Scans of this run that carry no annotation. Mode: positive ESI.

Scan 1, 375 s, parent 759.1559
x=407.0423 y=1000
x=302.9931 y=710
x=341.0103 y=619
x=435.0518 y=381
x=304.0009 y=263
x=408.0449 y=255
x=437.0566 y=246
x=347.0254 y=205
x=409.0427 y=182
x=279.0025 y=180
x=598.1156 y=178
x=234.9896 y=174
x=417.0432 y=168
x=436.0491 y=166
x=597.1146 y=166
x=272.9910 y=149
x=314.0249 y=145
x=259.9958 y=141

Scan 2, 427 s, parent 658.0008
x=658.0081 y=1000
x=391.9720 y=133
x=584.0116 y=117
x=327.9769 y=99
x=375.9913 y=99
x=389.0653 y=96
x=656.4806 y=72
x=558.9808 y=69
x=452.9947 y=59
x=656.0435 y=56
x=641.0144 y=53

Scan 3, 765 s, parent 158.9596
x=55.9344 y=1000
x=72.9371 y=457
x=90.9479 y=368
x=90.9699 y=161
x=108.9579 y=161
x=112.0738 y=130
x=146.9721 y=119
x=125.0069 y=111
x=58.0649 y=97
x=117.9350 y=89
x=89.9382 y=86
x=145.9386 y=75
x=109.0015 y=69
x=78.9957 y=64
x=131.9734 y=58
x=116.9705 y=55

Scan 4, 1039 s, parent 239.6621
x=218.1359 y=1000
x=160.0708 y=562
x=154.1104 y=524
x=159.0533 y=260
x=135.0480 y=245
x=225.1426 y=245
x=153.9359 y=231
x=145.0390 y=216
x=195.9113 y=212
x=105.0577 y=207
x=217.0860 y=178
x=53.9461 y=173
x=228.0763 y=163
x=105.0342 y=159
x=91.0527 y=135
x=179.0825 y=135
x=179.0404 y=125
x=219.2386 y=101

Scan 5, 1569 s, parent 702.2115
x=371.1006 y=1000
x=223.0623 y=567
x=285.0097 y=445
x=281.0518 y=415
x=73.0467 y=390
x=445.1176 y=387
x=355.0685 y=380
x=373.0959 y=345
x=299.0625 y=333
x=357.0682 y=292
x=266.9991 y=272
x=225.0476 y=270
x=91.0566 y=220
x=429.0866 y=220
x=446.1227 y=213
x=356.0728 y=200
x=282.0509 y=198
x=301.0593 y=180

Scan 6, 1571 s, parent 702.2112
x=371.1006 y=1000
x=223.0647 y=845
x=281.0506 y=591
x=445.1222 y=545
x=73.0465 y=539
x=355.0692 y=505
x=372.1022 y=399
x=341.0184 y=389
x=267.0004 y=340
x=373.0975 y=301
x=207.0313 y=283
x=299.0616 y=283
x=342.0193 y=228
x=167.0570 y=224
x=285.0124 y=219
x=446.1243 y=196
x=224.0636 y=195
x=429.0902 y=189

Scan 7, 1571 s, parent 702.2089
x=223.0635 y=1000
x=371.0983 y=897
x=281.0495 y=705
x=355.0681 y=598
x=267.0004 y=512
x=73.0463 y=499
x=445.1195 y=390
x=341.0197 y=321
x=299.0612 y=272
x=356.0711 y=264
x=285.0068 y=221
x=372.1013 y=209
x=207.0303 y=203
x=297.0815 y=196
x=91.0576 y=193
x=167.0545 y=190
x=446.1225 y=171
x=429.0866 y=160

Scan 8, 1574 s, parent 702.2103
x=371.1009 y=1000
x=223.0631 y=782
x=355.0699 y=573
x=73.0466 y=546
x=281.0498 y=403
x=445.1180 y=379
x=266.9995 y=327
x=429.0864 y=284
x=299.0624 y=276
x=372.1029 y=240
x=341.0177 y=220
x=285.0094 y=217
x=446.1215 y=170
x=225.0425 y=162
x=282.0528 y=152
x=356.0750 y=149
x=297.0816 y=138
x=147.0654 y=134

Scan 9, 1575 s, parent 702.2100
x=371.0999 y=1000
x=355.0690 y=884
x=223.0636 y=774
x=281.0505 y=621
x=73.0469 y=605
x=445.1182 y=427
x=341.0178 y=398
x=372.1009 y=394
x=266.9996 y=386
x=285.0089 y=297
x=225.0433 y=252
x=299.0614 y=249
x=207.0318 y=246
x=297.0818 y=241
x=356.0695 y=238
x=429.0881 y=228
x=91.0569 y=214
x=359.0282 y=172

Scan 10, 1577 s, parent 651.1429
x=429.0862 y=1000
x=73.0458 y=659
x=341.0173 y=613
x=355.0679 y=319
x=266.9991 y=289
x=222.0852 y=269
x=91.0574 y=267
x=324.9877 y=230
x=225.0408 y=188
x=430.0910 y=186
x=343.0190 y=184
x=207.0289 y=166
x=342.0196 y=164
x=431.0865 y=161
x=281.0505 y=157
x=295.0976 y=144
x=432.0913 y=120
x=360.0177 y=117

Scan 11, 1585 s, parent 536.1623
x=281.0508 y=1000
x=299.0610 y=686
x=147.0643 y=617
x=149.0441 y=484
x=73.0464 y=390
x=503.1093 y=385
x=282.0519 y=352
x=282.2807 y=349
x=167.0556 y=278
x=519.1411 y=204
x=415.0370 y=197
x=300.0615 y=194
x=504.1092 y=176
x=221.0826 y=172
x=91.0566 y=157
x=207.0334 y=156
x=416.0335 y=153
x=341.0231 y=132

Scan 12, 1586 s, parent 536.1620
x=281.0502 y=1000
x=299.0618 y=381
x=73.0467 y=354
x=147.0656 y=302
x=282.2791 y=271
x=91.0566 y=214
x=503.1044 y=210
x=326.9640 y=186
x=149.0457 y=178
x=282.0525 y=136
x=221.0863 y=125
x=207.0317 y=120
x=167.0553 y=117
x=301.0603 y=115
x=265.0185 y=114
x=344.9746 y=114
x=283.0469 y=109
x=300.0611 y=104

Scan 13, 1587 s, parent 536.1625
x=281.0507 y=1000
x=299.0603 y=429
x=149.0445 y=346
x=73.0460 y=341
x=282.2780 y=319
x=503.1069 y=300
x=147.0654 y=279
x=282.0509 y=245
x=167.0562 y=167
x=326.9651 y=156
x=504.1051 y=148
x=415.0369 y=144
x=91.0577 y=101
x=341.0179 y=97
x=207.0322 y=96
x=301.0604 y=88
x=223.0641 y=85
x=300.0662 y=84

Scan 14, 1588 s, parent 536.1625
x=281.0506 y=1000
x=149.0457 y=430
x=299.0622 y=415
x=282.2794 y=326
x=147.0659 y=326
x=73.0464 y=257
x=503.1061 y=206
x=282.0518 y=174
x=415.0351 y=171
x=504.1060 y=167
x=167.0542 y=162
x=91.0570 y=161
x=326.9681 y=141
x=265.0189 y=108
x=300.0609 y=101
x=207.0320 y=100
x=283.0489 y=94
x=283.0341 y=92

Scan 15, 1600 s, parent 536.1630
x=282.2799 y=1000
x=281.0522 y=885
x=299.0606 y=415
x=73.0456 y=364
x=147.0656 y=340
x=91.0567 y=291
x=149.0447 y=261
x=503.1029 y=245
x=326.9689 y=217
x=281.2957 y=204
x=207.0287 y=197
x=299.3066 y=180
x=415.0373 y=172
x=282.0489 y=167
x=265.0233 y=166
x=167.0541 y=165
x=519.1418 y=153
x=283.0299 y=152

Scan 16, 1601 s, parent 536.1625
x=282.2800 y=1000
x=281.0505 y=723
x=147.0659 y=420
x=299.0624 y=334
x=282.0506 y=323
x=503.1096 y=318
x=149.0454 y=289
x=73.0469 y=212
x=341.0178 y=209
x=299.3061 y=182
x=207.0297 y=170
x=344.9742 y=156
x=416.0374 y=153
x=326.9619 y=149
x=281.2946 y=141
x=504.1062 y=113
x=519.1413 y=92
x=520.1487 y=90

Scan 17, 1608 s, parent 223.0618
x=207.0320 y=1000
x=207.1840 y=407
x=115.0016 y=319
x=208.0314 y=233
x=73.0469 y=218
x=190.9995 y=202
x=133.0157 y=165
x=182.9620 y=156
x=209.0119 y=116
x=193.9892 y=112
x=129.0912 y=102
x=169.0351 y=102
x=198.9926 y=100
x=176.9832 y=98
x=116.0054 y=96
x=91.0636 y=88
x=136.1008 y=86
x=97.0637 y=82

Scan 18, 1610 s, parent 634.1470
x=634.1535 y=1000
x=73.0451 y=257
x=373.0978 y=257
x=376.0990 y=198
x=253.1495 y=148
x=269.0046 y=136
x=285.0412 y=133
x=234.0818 y=124
x=89.0605 y=118
x=209.0224 y=118
x=163.0879 y=104
x=283.0521 y=104
x=371.1190 y=104
x=139.0735 y=101
x=449.1002 y=98
x=228.0369 y=92
x=284.0458 y=92
x=555.4371 y=89

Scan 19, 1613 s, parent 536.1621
x=282.2784 y=1000
x=281.0516 y=731
x=147.0663 y=369
x=503.1016 y=334
x=299.0643 y=323
x=282.0563 y=301
x=149.0459 y=258
x=167.0536 y=253
x=147.1152 y=192
x=221.0818 y=177
x=344.9744 y=151
x=504.1200 y=151
x=265.0225 y=148
x=415.0391 y=138
x=141.1035 y=133
x=505.1135 y=116
x=211.9874 y=107
x=341.0176 y=107

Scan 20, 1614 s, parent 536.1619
x=282.2798 y=1000
x=281.0521 y=530
x=147.0660 y=281
x=503.1026 y=263
x=326.9675 y=241
x=281.2947 y=207
x=149.0441 y=202
x=416.0454 y=195
x=299.0612 y=187
x=91.0559 y=182
x=225.0421 y=165
x=299.3064 y=163
x=504.1060 y=160
x=283.2831 y=155
x=210.1465 y=148
x=83.0846 y=140
x=83.1122 y=140
x=297.0755 y=130

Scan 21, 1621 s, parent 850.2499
x=355.0694 y=1000
x=356.0708 y=597
x=281.0490 y=374
x=372.1043 y=351
x=445.1217 y=349
x=341.0187 y=344
x=359.0255 y=322
x=223.0641 y=270
x=357.0688 y=260
x=371.0993 y=246
x=446.1212 y=228
x=299.0602 y=224
x=266.9988 y=221
x=343.0180 y=204
x=147.0669 y=201
x=73.0462 y=193
x=149.0446 y=168
x=850.2428 y=165

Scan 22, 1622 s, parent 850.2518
x=355.0703 y=1000
x=371.1030 y=527
x=223.0633 y=454
x=341.0172 y=401
x=356.0724 y=398
x=281.0514 y=371
x=372.1026 y=353
x=266.9979 y=277
x=357.0676 y=264
x=359.0291 y=233
x=299.0603 y=192
x=445.1241 y=179
x=147.0633 y=148
x=285.0119 y=137
x=429.0929 y=131
x=297.0779 y=125
x=282.0511 y=123
x=149.0438 y=119

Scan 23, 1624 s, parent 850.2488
x=355.0712 y=1000
x=371.1004 y=803
x=73.0467 y=408
x=341.0202 y=378
x=223.0626 y=350
x=299.0620 y=322
x=281.0522 y=292
x=356.0698 y=289
x=445.1217 y=287
x=357.0645 y=282
x=372.0998 y=277
x=297.0782 y=158
x=447.1176 y=158
x=149.0450 y=142
x=207.0292 y=136
x=285.0075 y=134
x=446.1225 y=132
x=373.0970 y=128

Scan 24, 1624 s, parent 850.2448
x=355.0685 y=1000
x=223.0620 y=412
x=445.1207 y=365
x=299.0631 y=336
x=371.1000 y=333
x=341.0169 y=302
x=73.0453 y=268
x=356.0712 y=253
x=429.0923 y=238
x=282.0523 y=229
x=239.0952 y=218
x=372.0978 y=200
x=281.0506 y=196
x=149.0448 y=189
x=266.9992 y=189
x=359.0266 y=177
x=285.0064 y=148
x=147.0650 y=137

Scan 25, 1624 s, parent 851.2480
x=355.0694 y=1000
x=371.1021 y=524
x=356.0713 y=484
x=223.0643 y=375
x=281.0510 y=314
x=357.0661 y=266
x=341.0168 y=250
x=359.0298 y=226
x=73.0475 y=185
x=147.0652 y=157
x=429.0839 y=157
x=266.9997 y=145
x=372.0992 y=143
x=299.0598 y=140
x=297.0866 y=137
x=342.0198 y=134
x=283.0480 y=116
x=221.0870 y=104

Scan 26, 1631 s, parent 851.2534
x=355.0707 y=1000
x=341.0186 y=356
x=371.1006 y=350
x=281.0486 y=307
x=445.1199 y=300
x=73.0471 y=283
x=356.0794 y=268
x=429.0872 y=257
x=297.0808 y=255
x=223.0636 y=253
x=357.0634 y=240
x=282.0514 y=229
x=267.0025 y=220
x=207.0352 y=177
x=149.0439 y=160
x=343.0215 y=160
x=299.0677 y=136
x=372.0999 y=134

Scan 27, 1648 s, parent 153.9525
x=71.9296 y=1000
x=148.9771 y=521
x=125.9596 y=169
x=130.9676 y=147
x=90.9474 y=145
x=118.9656 y=143
x=102.9502 y=92
x=118.9443 y=86
x=67.8929 y=84
x=90.9667 y=83
x=103.9538 y=83
x=72.9365 y=67
x=69.9416 y=65
x=113.9559 y=65
x=59.9862 y=59
x=99.9354 y=55
x=107.9509 y=53
x=112.9609 y=43

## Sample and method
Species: Nepenthes x ventrata
Mass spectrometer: Bruker Daltonics maXis series
Extract: polar (methanol buffer)
Material: pitcher tissue
Method: diluted 1:10 injection, positive mode
Time: 72 h
Treatment: untreated (no prey)
Project: MetaboLights MTBLS1783 - GNPS Metabolomics Analysis Reveals Tissue-Specific Metabolite Compositions in Leaf Blade and Traps of Carnivorous Nepenthes Plants.
Repository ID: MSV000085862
